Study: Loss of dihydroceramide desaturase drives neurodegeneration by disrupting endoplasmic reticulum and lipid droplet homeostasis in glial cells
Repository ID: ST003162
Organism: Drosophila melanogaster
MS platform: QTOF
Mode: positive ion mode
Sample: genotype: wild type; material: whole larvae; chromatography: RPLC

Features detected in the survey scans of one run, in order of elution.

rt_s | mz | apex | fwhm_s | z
92 | 93.044 | 9.2e3 | 17 | -
92 | 189.176 | 6.4e3 | 14 | -
93 | 526.361 | 4.7e3 | 4 | 2
93 | 81.044 | 3.9e3 | 22 | -
93 | 133.100 | 3.1e3 | 7 | -
93 | 246.178 | 1.9e3 | 10 | -
93 | 136.111 | 1.5e3 | 24 | -
93 | 599.389 | 5.0e3 | 4 | 1
94 | 300.200 | 2.9e3 | 8 | -
94 | 327.192 | 2.0e3 | 6 | -
94 | 152.069 | 2.0e3 | 11 | -
94 | 344.226 | 1.6e3 | 10 | -
94 | 428.036 | 1.4e3 | 16 | -
94 | 401.145 | 1.4e3 | 7 | -
94 | 180.093 | 5.9e3 | 2 | -
94 | 122.095 | 4.4e3 | 5 | -
94 | 109.063 | 2.2e3 | 13 | -
94 | 351.242 | 1.4e3 | 7 | -
94 | 88.084 | 1.4e3 | 3 | -
95 | 131.128 | 4.8e3 | 13 | -
95 | 402.283 | 2.4e3 | 8 | -
95 | 150.074 | 1.8e3 | 6 | -
95 | 275.103 | 1.7e3 | 5 | -
95 | 299.098 | 1.5e3 | 8 | -
95 | 109.073 | 1.5e3 | 8 | -
95 | 120.051 | 1.4e3 | 5 | -
95 | 227.083 | 1.4e3 | 9 | -
95 | 412.193 | 1.3e3 | 6 | -
95 | 304.210 | 8.0e3 | 6 | 1
95 | 279.136 | 6.3e3 | 6 | 1
95 | 266.235 | 3.8e3 | 5 | 2
95 | 298.096 | 3.6e3 | 9 | -
95 | 422.183 | 3.6e3 | 6 | -
95 | 331.205 | 3.4e3 | 8 | -
95 | 115.076 | 3.0e3 | 8 | -
95 | 138.089 | 2.9e3 | 11 | -
95 | 297.214 | 1.4e3 | 3 | -
95 | 168.064 | 1.4e3 | 9 | -
96 | 149.072 | 7.4e3 | 8 | -
96 | 180.099 | 5.8e3 | 5 | -
96 | 531.462 | 3.7e3 | 7 | 1
96 | 86.059 | 2.0e3 | 19 | -
96 | 139.096 | 1.8e3 | 13 | -
96 | 679.415 | 1.8e3 | 7 | -
96 | 191.083 | 1.7e3 | 6 | -
96 | 359.103 | 8.4e3 | 7 | 1
96 | 233.096 | 5.9e3 | 8 | -
96 | 441.787 | 5.6e3 | 6 | 2
96 | 882.568 | 4.6e3 | 6 | 1
96 | 380.255 | 2.4e3 | 6 | -
96 | 416.227 | 2.3e3 | 6 | -
96 | 549.400 | 2.1e3 | 6 | -
96 | 245.134 | 2.0e3 | 5 | -
96 | 201.109 | 1.9e3 | 5 | -
96 | 210.110 | 1.7e3 | 6 | -
96 | 353.185 | 1.6e3 | 7 | -
96 | 454.183 | 1.5e3 | 6 | -
97 | 460.139 | 7.0e3 | 5 | 1
97 | 227.174 | 6.3e3 | 6 | 1
97 | 444.165 | 5.6e3 | 5 | 1
97 | 343.128 | 5.2e3 | 6 | 1
97 | 374.251 | 2.0e3 | 5 | -
97 | 229.100 | 1.9e3 | 6 | -
97 | 425.214 | 1.7e3 | 30 | -
97 | 450.368 | 1.6e3 | 7 | -
97 | 369.161 | 1.4e3 | 7 | -
97 | 288.216 | 8.3e3 | 7 | 1
97 | 57.032 | 3.0e3 | 7 | -
97 | 303.120 | 2.8e3 | 8 | -
97 | 259.149 | 2.0e3 | 6 | -
97 | 115.092 | 2.0e3 | 7 | -
97 | 209.137 | 1.9e3 | 7 | -
97 | 296.186 | 1.9e3 | 8 | -
97 | 438.209 | 1.9e3 | 6 | -
97 | 229.082 | 1.8e3 | 6 | -
97 | 512.297 | 1.6e3 | 6 | -
97 | 186.221 | 1.5e3 | 9 | -
98 | 213.110 | 4.2e3 | 7 | -
98 | 151.115 | 2.8e3 | 12 | -
98 | 286.200 | 2.7e3 | 6 | -
98 | 203.148 | 1.7e3 | 11 | -
98 | 249.163 | 1.6e3 | 4 | -
98 | 172.094 | 6.9e3 | 7 | -
98 | 287.144 | 3.0e3 | 9 | -
98 | 99.080 | 1.5e3 | 7 | -
99 | 332.242 | 8.7e3 | 8 | 1
99 | 191.128 | 1.7e3 | 8 | -
99 | 135.100 | 1.6e3 | 8 | -
99 | 106.086 | 3.8e3 | 11 | -
99 | 210.169 | 2.3e3 | 7 | -
99 | 330.227 | 2.2e3 | 7 | -
99 | 135.083 | 1.7e3 | 7 | -
100 | 239.114 | 4.4e3 | 16 | -
100 | 112.086 | 5.9e3 | 22 | -
100 | 131.162 | 1.3e3 | 17 | -
101 | 271.152 | 4.3e3 | 4 | -
101 | 97.075 | 2.8e3 | 183 | -
101 | 355.155 | 2.8e3 | 12 | -
101 | 574.421 | 2.4e3 | 6 | 1
101 | 231.159 | 1.8e3 | 3 | -
101 | 129.139 | 1.4e3 | 22 | -
102 | 232.142 | 4.6e3 | 14 | -
102 | 88.076 | 3.6e3 | 14 | -
102 | 249.170 | 2.9e3 | 4 | -
102 | 287.125 | 1.9e3 | 4 | -
102 | 123.089 | 1.9e3 | 15 | -
102 | 242.285 | 1.7e3 | 2 | -
102 | 1118.358 | 1.4e3 | 9 | -
102 | 416.301 | 1.3e3 | 4 | -
102 | 387.171 | 1.3e3 | 4 | -
103 | 289.142 | 9.1e3 | 4 | 1
103 | 217.107 | 6.1e3 | 3 | 1
103 | 242.125 | 4.2e3 | 13 | 1
103 | 415.203 | 4.0e3 | 4 | 1
103 | 148.097 | 3.5e3 | 11 | -
103 | 174.159 | 3.2e3 | 31 | -
103 | 239.089 | 2.7e3 | 3 | -
103 | 255.064 | 2.1e3 | 3 | -
103 | 252.186 | 2.0e3 | 6 | -
103 | 173.082 | 2.0e3 | 4 | -
103 | 430.244 | 1.7e3 | 3 | -
103 | 308.198 | 2.8e3 | 6 | 1
104 | 441.189 | 4.3e3 | 19 | -
104 | 759.383 | 3.9e3 | 5 | 1
104 | 257.058 | 3.0e3 | 4 | -
104 | 570.343 | 1.6e3 | 5 | -
104 | 153.138 | 1.5e3 | 20 | -
104 | 1118.060 | 1.4e3 | 10 | -
104 | 126.092 | 2.6e3 | 25 | -
105 | 358.180 | 2.6e3 | 3 | -
105 | 88.085 | 1.9e3 | 25 | -
105 | 160.180 | 1.6e3 | 21 | -
105 | 159.081 | 1.6e3 | 3 | -
105 | 233.079 | 1.5e3 | 5 | -
105 | 274.086 | 1.3e3 | 2 | -
105 | 101.060 | 4.1e3 | 5 | -
105 | 235.154 | 2.6e3 | 5 | -
105 | 257.136 | 2.4e3 | 4 | -
105 | 1165.747 | 2.3e3 | 5 | 1
105 | 255.097 | 1.6e3 | 7 | -
105 | 273.110 | 1.5e3 | 4 | -
105 | 1016.780 | 1.5e3 | 12 | -
106 | 583.378 | 7.1e3 | 6 | 2
106 | 324.238 | 4.5e3 | 4 | 1
106 | 146.165 | 3.1e3 | 18 | -
106 | 267.158 | 1.4e3 | 8 | -
106 | 329.194 | 3.2e3 | 4 | -
106 | 345.168 | 1.4e3 | 3 | -
107 | 347.183 | 4.6e3 | 4 | -
107 | 326.254 | 4.3e3 | 4 | 1
107 | 197.105 | 1.8e3 | 10 | -
107 | 331.209 | 1.0e4 | 4 | 1
107 | 358.259 | 9.5e3 | 4 | 1
108 | 352.220 | 4.0e3 | 4 | 1
108 | 170.116 | 1.6e3 | 15 | -
108 | 322.213 | 2.4e3 | 4 | -
109 | 117.146 | 7.6e3 | 28 | -
109 | 310.215 | 4.7e3 | 3 | 1
109 | 540.329 | 1.4e3 | 4 | -
109 | 209.154 | 1.4e3 | 10 | -
109 | 226.180 | 4.2e3 | 4 | -
109 | 266.172 | 3.5e3 | 3 | -
109 | 131.111 | 2.2e3 | 21 | -
109 | 246.243 | 1.4e3 | 5 | -
110 | 244.191 | 3.3e3 | 4 | -
110 | 393.311 | 2.8e3 | 3 | -
110 | 229.144 | 2.4e3 | 7 | -
110 | 207.159 | 6.7e3 | 4 | -
110 | 201.090 | 5.1e3 | 3 | -
110 | 83.085 | 4.9e3 | 4 | -
110 | 101.096 | 4.8e3 | 4 | -
110 | 430.316 | 3.7e3 | 4 | 1
110 | 282.146 | 3.7e3 | 4 | -
110 | 221.175 | 3.1e3 | 6 | -
110 | 1162.438 | 1.5e3 | 26 | -
110 | 288.227 | 1.5e3 | 4 | -
110 | 143.117 | 1.4e3 | 28 | -
110 | 227.207 | 1.4e3 | 21 | -
111 | 264.181 | 5.6e3 | 4 | -
111 | 57.070 | 4.0e3 | 4 | -
111 | 55.054 | 3.3e3 | 3 | -
111 | 145.122 | 1.7e3 | 3 | -
111 | 151.096 | 1.4e3 | 2 | -
111 | 59.049 | 4.7e3 | 4 | -
111 | 85.910 | 1.6e3 | 30 | -
112 | 382.280 | 4.2e3 | 4 | 1
112 | 243.157 | 4.2e3 | 6 | 1
112 | 315.178 | 2.4e3 | 4 | -
112 | 238.121 | 1.4e3 | 3 | -
112 | 57.033 | 1.4e3 | 6 | -
112 | 328.248 | 4.0e3 | 4 | 1
112 | 265.200 | 3.3e3 | 5 | -
112 | 293.196 | 2.3e3 | 4 | -
112 | 123.091 | 1.9e3 | 13 | -
112 | 287.183 | 1.6e3 | 4 | -
113 | 384.296 | 7.4e3 | 4 | 1
113 | 158.095 | 4.9e3 | 3 | -
113 | 389.251 | 3.0e3 | 6 | 1
113 | 367.269 | 2.5e3 | 5 | -
113 | 405.226 | 1.5e3 | 6 | -
